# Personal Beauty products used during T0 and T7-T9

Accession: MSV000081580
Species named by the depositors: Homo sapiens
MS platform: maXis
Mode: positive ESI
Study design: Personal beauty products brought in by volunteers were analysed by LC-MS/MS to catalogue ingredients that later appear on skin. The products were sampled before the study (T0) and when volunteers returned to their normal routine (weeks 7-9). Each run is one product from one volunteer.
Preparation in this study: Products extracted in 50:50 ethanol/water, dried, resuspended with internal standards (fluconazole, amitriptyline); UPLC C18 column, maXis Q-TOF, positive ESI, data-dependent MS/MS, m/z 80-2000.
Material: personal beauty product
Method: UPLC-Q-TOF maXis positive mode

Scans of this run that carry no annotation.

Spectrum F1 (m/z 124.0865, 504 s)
82.0250,14;
108.0728,14;
124.0873,100

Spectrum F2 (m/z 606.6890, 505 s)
163.1492,23;
165.1206,13;
233.1284,18;
261.1253,16;
283.2599,15;
287.1746,21;
296.9728,15;
298.3448,24;
346.2949,16;
401.1941,14;
403.9264,16;
552.9136,15;
603.4466,15;
606.6923,100

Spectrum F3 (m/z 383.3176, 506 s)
96.0886,84;
109.1025,72;
136.0714,84;
155.1445,75;
181.1221,57;
183.1773,76;
235.9081,49;
239.0636,64;
242.0978,65;
242.8408,40;
266.7646,100;
337.8421,67;
342.1897,45;
363.3322,45

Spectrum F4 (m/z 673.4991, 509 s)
117.0864,11;
133.0870,10;
161.0987,12;
165.1153,10;
199.1713,10;
265.1238,11;
321.2350,12;
329.2551,16;
476.1828,11;
638.4078,14;
648.4023,11;
670.4727,14;
671.4647,13;
673.4954,100

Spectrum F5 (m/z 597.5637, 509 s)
104.0437,14;
111.0630,14;
111.1133,14;
166.0951,18;
178.9984,13;
192.0701,14;
259.1787,14;
297.2912,14;
299.2545,25;
313.2892,14;
362.3396,15;
429.1686,22;
595.4211,14;
597.5614,100

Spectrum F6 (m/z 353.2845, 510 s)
93.0341,65;
111.1111,29;
202.8721,59;
207.1474,56;
225.1149,50;
227.1208,58;
231.0565,64;
284.8108,79;
306.1100,70;
331.3016,52;
351.2545,100;
351.2806,70

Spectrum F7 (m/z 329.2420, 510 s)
85.0978,14;
91.0619,11;
109.0961,12;
109.1168,12;
117.0906,12;
123.1319,13;
129.1330,16;
177.1625,11;
251.2612,12;
268.2701,22;
285.2800,34;
286.2799,36;
304.2927,12;
329.2418,100

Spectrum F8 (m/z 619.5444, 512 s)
195.1683,10;
247.2439,9;
250.0621,10;
265.1626,9;
284.2744,13;
301.2151,11;
309.2751,12;
321.2372,21;
335.2304,11;
339.2539,14;
419.9030,12;
568.7977,10;
617.4735,60;
619.5485,100

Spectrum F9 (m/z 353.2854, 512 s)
111.0609,24;
121.0670,26;
137.0959,26;
137.1308,27;
231.0627,30;
299.1313,23;
307.1754,27;
309.3255,27;
313.3032,26;
317.1682,24;
331.3005,24;
337.2957,24;
351.2957,36;
353.2860,100

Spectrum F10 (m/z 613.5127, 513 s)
142.0657,34;
168.1410,30;
178.1829,37;
204.9361,26;
223.2400,31;
235.0142,26;
240.0358,29;
329.2388,100;
414.2681,26;
436.7718,29;
597.5601,36;
597.6600,28;
611.5965,29;
613.5203,27

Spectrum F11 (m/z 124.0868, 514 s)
123.0920,9;
123.9030,11;
123.9650,9;
124.0203,15;
124.0871,100

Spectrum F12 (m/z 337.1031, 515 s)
89.0621,17;
121.0998,16;
157.0494,21;
168.0351,16;
191.8607,21;
215.8436,21;
220.8787,12;
256.2617,16;
257.2620,13;
257.3002,18;
298.3177,73;
299.1107,13;
313.0252,19;
337.1039,100

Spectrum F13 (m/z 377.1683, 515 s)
91.9443,41;
129.0563,52;
171.0380,45;
211.1062,53;
212.0431,46;
238.1819,39;
241.0438,39;
245.0325,54;
277.1399,45;
290.1602,55;
308.0959,44;
353.8227,43;
375.2641,48;
377.1692,100

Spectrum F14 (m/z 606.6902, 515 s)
124.0890,15;
143.1053,11;
148.0875,18;
184.8950,11;
185.8884,13;
190.9971,12;
231.0687,13;
298.3465,15;
299.1003,16;
363.0854,13;
480.6702,12;
509.6112,14;
529.4209,16;
606.6916,100

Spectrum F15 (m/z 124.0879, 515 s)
123.0880,5;
124.0357,14;
124.0868,100;
124.1600,3

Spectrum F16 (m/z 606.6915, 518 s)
117.0909,9;
167.0474,8;
190.9041,10;
274.2423,10;
300.1230,8;
338.1128,7;
338.3504,7;
384.2002,7;
437.2086,7;
438.3275,10;
442.0564,8;
473.4026,8;
603.4108,13;
606.6914,100

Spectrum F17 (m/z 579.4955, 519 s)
95.0837,33;
97.1027,39;
141.1266,37;
147.1215,28;
180.1441,30;
189.1636,34;
190.9039,35;
245.2289,36;
266.0733,34;
281.2506,30;
298.2074,32;
518.7537,35;
576.8822,34;
579.4992,100

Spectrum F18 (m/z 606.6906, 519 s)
122.8454,13;
211.1584,10;
309.2720,12;
335.2525,11;
352.3886,10;
354.4053,19;
355.3991,11;
430.0258,14;
537.8484,11;
592.5872,10;
603.9144,12;
604.4151,23;
604.5031,10;
606.6888,100

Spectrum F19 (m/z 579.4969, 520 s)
95.0546,37;
95.0842,28;
97.1027,33;
179.1449,31;
189.1624,28;
227.0641,36;
281.2437,31;
299.2507,27;
422.7434,27;
437.1125,27;
508.2751,32;
576.6005,28;
577.4027,29;
579.4897,100

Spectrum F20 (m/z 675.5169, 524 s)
89.0604,31;
162.9056,26;
185.1062,25;
210.1140,40;
250.1757,31;
284.2681,27;
290.3503,29;
299.2728,26;
337.1227,25;
457.3379,27;
643.9562,28;
672.4965,30;
673.8892,28;
675.5101,100

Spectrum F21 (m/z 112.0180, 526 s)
80.9948,100;
88.0054,93;
101.1283,30;
101.8914,24;
109.0188,75

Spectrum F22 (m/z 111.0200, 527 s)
74.9397,39;
88.0034,46;
97.0047,29;
98.0157,39;
100.0137,20;
101.0102,47;
105.0092,46;
109.0210,100

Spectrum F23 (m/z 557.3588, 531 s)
160.1414,8;
203.0686,8;
271.0939,8;
271.1397,9;
277.0376,8;
343.7764,8;
351.1563,8;
352.1498,8;
378.1768,9;
419.2184,19;
420.2236,15;
434.2310,10;
554.4265,11;
557.3618,100

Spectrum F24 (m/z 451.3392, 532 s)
185.1493,26;
280.8892,27;
281.1324,25;
284.8159,25;
293.1718,47;
325.1450,64;
337.1041,38;
351.8065,40;
372.1343,31;
381.8419,28;
388.7802,31;
449.3543,24;
449.4934,46;
451.3426,100

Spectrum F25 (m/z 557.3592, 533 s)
269.0780,42;
284.8043,33;
298.1077,35;
369.8369,33;
370.8047,35;
374.8929,33;
389.2938,32;
419.2197,53;
420.2288,33;
421.2323,48;
427.2063,35;
471.2779,62;
491.0734,33;
557.3635,100

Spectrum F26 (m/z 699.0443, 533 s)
99.0775,37;
111.1196,46;
117.0909,100;
118.0952,37;
311.3301,69;
312.2556,37;
312.3398,37;
370.3111,37;
426.3069,39;
446.7243,36;
451.9413,42;
601.8468,39;
625.9221,37;
679.8104,39

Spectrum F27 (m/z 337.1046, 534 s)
151.0051,19;
151.8711,41;
158.9588,30;
183.1720,25;
184.8845,30;
218.8686,24;
250.1191,18;
267.1544,42;
277.1801,30;
296.1684,25;
303.2997,24;
308.3303,20;
335.1873,34;
337.1032,100

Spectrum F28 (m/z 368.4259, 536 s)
109.1046,7;
127.0342,7;
184.8960,9;
243.0237,11;
252.8715,6;
266.1157,7;
273.1471,6;
299.1284,5;
303.1164,9;
320.8651,8;
327.2207,7;
328.9419,7;
366.1382,7;
368.4240,100

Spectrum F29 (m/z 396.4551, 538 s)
90.9747,6;
118.0953,5;
135.1129,5;
137.1262,5;
184.8867,5;
235.1329,6;
257.2398,6;
319.1256,7;
322.2549,8;
339.8435,7;
358.9759,6;
394.3524,33;
394.4215,6;
396.4560,100

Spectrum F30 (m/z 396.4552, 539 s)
80.9464,5;
107.0830,5;
158.9636,5;
219.0036,5;
293.2092,5;
324.8187,6;
333.7978,6;
349.0301,5;
355.2040,5;
355.2527,5;
362.8544,4;
394.3107,4;
394.3457,29;
396.4554,100

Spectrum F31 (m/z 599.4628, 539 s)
205.1010,4;
284.8121,7;
299.9468,3;
319.2276,4;
321.2388,15;
362.9264,3;
363.1461,3;
496.9410,3;
522.1093,3;
525.8226,4;
559.4017,3;
573.7822,4;
597.5137,3;
599.4628,100

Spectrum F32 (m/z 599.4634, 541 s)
97.1027,5;
171.1394,4;
188.9067,4;
192.9087,4;
303.2372,5;
319.2258,7;
321.2386,14;
337.1991,4;
352.7991,4;
355.1555,5;
474.8176,5;
544.5822,4;
557.4243,4;
599.4653,100

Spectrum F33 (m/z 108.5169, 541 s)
89.9914,100

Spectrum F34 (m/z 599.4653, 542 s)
190.9047,3;
233.0131,3;
281.2492,3;
319.2231,12;
319.9716,3;
320.2287,3;
321.2405,7;
343.8980,2;
467.3229,3;
480.4266,3;
530.8358,3;
535.6653,3;
585.2444,3;
599.4646,100

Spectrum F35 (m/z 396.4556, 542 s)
106.9391,6;
185.0060,5;
228.2850,5;
268.0583,4;
328.3542,4;
349.1827,4;
350.9607,4;
355.1931,4;
357.2981,4;
365.0051,4;
393.6798,4;
394.3411,13;
394.4192,6;
396.4558,100

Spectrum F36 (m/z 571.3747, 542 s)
115.9598,14;
168.0353,11;
190.9066,11;
202.0209,15;
257.2080,19;
296.1751,11;
301.8333,13;
391.1908,16;
433.2389,13;
434.2380,30;
507.3120,13;
537.0004,11;
553.3484,11;
571.3707,100

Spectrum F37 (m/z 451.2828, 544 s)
127.9814,63;
177.9814,57;
205.0528,73;
227.0373,56;
261.1093,55;
282.2237,64;
285.8152,67;
315.9093,73;
387.2350,87;
401.1424,71;
405.2524,100;
407.2455,88;
423.2628,90;
424.2714,56

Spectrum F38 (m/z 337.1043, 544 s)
111.1176,21;
133.0849,21;
162.9386,22;
179.0917,24;
187.1294,20;
195.0658,17;
200.8556,14;
213.8390,13;
255.1716,20;
295.1667,17;
319.2963,11;
321.3030,12;
322.2444,17;
337.1046,100

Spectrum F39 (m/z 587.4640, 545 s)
80.9465,11;
124.9832,11;
133.9302,13;
140.0871,9;
171.1551,9;
203.0905,10;
248.8661,10;
307.2247,11;
308.2255,21;
321.2397,21;
366.8916,10;
429.2431,10;
441.2926,9;
587.4628,100

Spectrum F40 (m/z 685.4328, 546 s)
121.1000,24;
168.0354,22;
187.0860,25;
192.8978,22;
253.0579,27;
299.1146,24;
309.2760,23;
311.3103,26;
338.9209,23;
418.9183,29;
559.9292,28;
635.0927,23;
683.5014,27;
685.4318,100

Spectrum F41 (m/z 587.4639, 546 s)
104.0660,51;
139.0464,47;
191.9985,58;
236.1613,52;
299.1141,47;
321.2563,95;
325.0588,49;
348.0095,56;
367.1805,49;
383.2843,49;
455.7146,51;
492.8281,51;
541.8018,51;
587.4555,100

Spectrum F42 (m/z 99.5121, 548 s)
88.0016,47;
97.4910,15;
99.5115,100

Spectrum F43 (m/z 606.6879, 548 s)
101.0922,9;
115.0795,9;
149.1322,7;
168.0353,7;
183.0643,7;
226.0170,7;
274.1005,10;
298.3534,13;
350.9198,8;
354.4292,8;
355.4167,9;
368.0462,7;
377.1676,7;
606.6888,100

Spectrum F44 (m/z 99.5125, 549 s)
77.5768,9;
97.0058,100;
99.5114,79

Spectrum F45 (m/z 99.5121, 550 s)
76.9319,45;
98.0059,54;
99.5125,100

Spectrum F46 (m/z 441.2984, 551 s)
90.9805,74;
125.9786,73;
136.0737,78;
184.8928,100;
186.8820,74;
190.9259,63;
261.1125,69;
263.8340,67;
302.8220,78;
352.6910,92;
354.6725,66;
389.7116,88;
401.2048,97;
439.3716,80

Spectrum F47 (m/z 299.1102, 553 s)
184.8940,21;
185.8897,18;
206.9505,7;
215.8879,28;
218.8894,20;
221.8731,16;
225.0738,21;
251.9146,15;
252.9158,15;
259.8903,22;
284.0303,12;
297.2405,29;
297.2919,15;
299.1143,100

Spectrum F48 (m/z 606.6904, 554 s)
121.0979,9;
135.1224,9;
227.1364,7;
265.2441,8;
283.2649,9;
298.3452,15;
309.1234,8;
311.2908,7;
353.2367,8;
354.4127,7;
373.4477,7;
493.3487,14;
605.1053,8;
606.6932,100

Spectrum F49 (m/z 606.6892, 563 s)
93.0687,8;
185.0061,7;
190.8994,8;
298.3454,9;
299.3483,6;
325.2419,6;
346.7871,7;
354.4060,11;
448.2932,6;
479.3768,11;
603.4807,20;
603.5333,7;
604.4763,6;
606.6917,100

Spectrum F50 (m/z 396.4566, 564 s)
101.0623,6;
135.0646,6;
149.0547,7;
196.1252,5;
208.2022,7;
211.1268,6;
249.1611,5;
252.1638,5;
273.1143,5;
313.1912,5;
322.2534,9;
394.3465,48;
394.4024,5;
396.4563,100

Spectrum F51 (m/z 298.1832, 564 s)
126.9849,69;
140.9945,58;
155.0382,65;
156.0051,56;
167.0371,71;
173.0100,69;
183.1751,100;
189.0217,57;
191.0249,98;
215.8966,68;
225.0707,86;
234.9992,56;
257.2165,68;
296.2404,56

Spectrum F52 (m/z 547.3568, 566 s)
90.9729,13;
110.0681,11;
279.1994,11;
362.2455,16;
396.8142,12;
413.7950,11;
475.3076,14;
479.3687,100;
480.3713,37;
481.3711,14;
481.4689,12;
544.4133,16;
545.3835,18;
547.3558,11

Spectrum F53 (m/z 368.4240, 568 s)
151.0073,7;
184.8978,7;
225.0435,5;
233.1799,7;
256.8828,7;
282.3203,5;
282.8383,8;
308.3299,5;
353.4303,8;
358.9080,6;
365.1340,5;
366.8531,6;
366.9140,6;
368.4234,100

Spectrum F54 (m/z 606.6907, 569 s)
101.0682,8;
183.1368,8;
209.1553,8;
268.2763,9;
298.3549,10;
299.3491,8;
354.4046,11;
355.4119,12;
423.6635,8;
580.3393,8;
604.4490,10;
604.7521,10;
604.8792,9;
606.6902,100

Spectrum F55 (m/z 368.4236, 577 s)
87.9791,8;
106.9555,7;
107.9653,7;
184.8836,13;
184.9032,8;
235.0506,8;
285.0592,7;
289.1722,9;
292.1208,7;
298.8632,9;
320.8671,8;
350.3759,8;
366.1908,8;
368.4239,100

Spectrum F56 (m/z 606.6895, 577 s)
267.1638,5;
307.0814,4;
326.3755,6;
337.1186,6;
350.9977,5;
354.4075,5;
356.4228,8;
377.1673,5;
558.4194,5;
561.1098,4;
565.4506,5;
603.4937,6;
604.4946,7;
606.6885,100

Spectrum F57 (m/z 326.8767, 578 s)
90.9757,75;
136.0968,50;
158.9653,100;
162.9079,42;
174.8706,61;
184.8896,37;
211.8839,34;
220.8639,65;
243.8825,34;
251.9235,32;
263.8970,45;
283.8823,49;
324.2242,37;
325.2798,35

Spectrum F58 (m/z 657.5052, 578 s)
151.0951,9;
247.2718,9;
283.2653,8;
284.8110,12;
315.1177,8;
322.2386,9;
325.2091,15;
337.2806,8;
339.2716,10;
611.2612,10;
629.2382,9;
654.4804,10;
655.6558,9;
657.5049,100

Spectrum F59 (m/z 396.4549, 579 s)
90.9746,7;
158.9618,9;
205.1065,9;
208.9136,10;
219.0652,6;
226.9549,17;
227.8733,7;
324.2633,8;
351.2283,7;
354.2601,6;
369.2899,7;
394.2237,7;
394.3467,11;
396.4570,100

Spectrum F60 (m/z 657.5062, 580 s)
180.8784,10;
195.1238,10;
325.2201,13;
330.9780,13;
337.2864,10;
338.2766,12;
346.7885,10;
373.0858,10;
488.7454,10;
489.3389,11;
522.7318,11;
613.9236,11;
635.0066,11;
657.5022,100
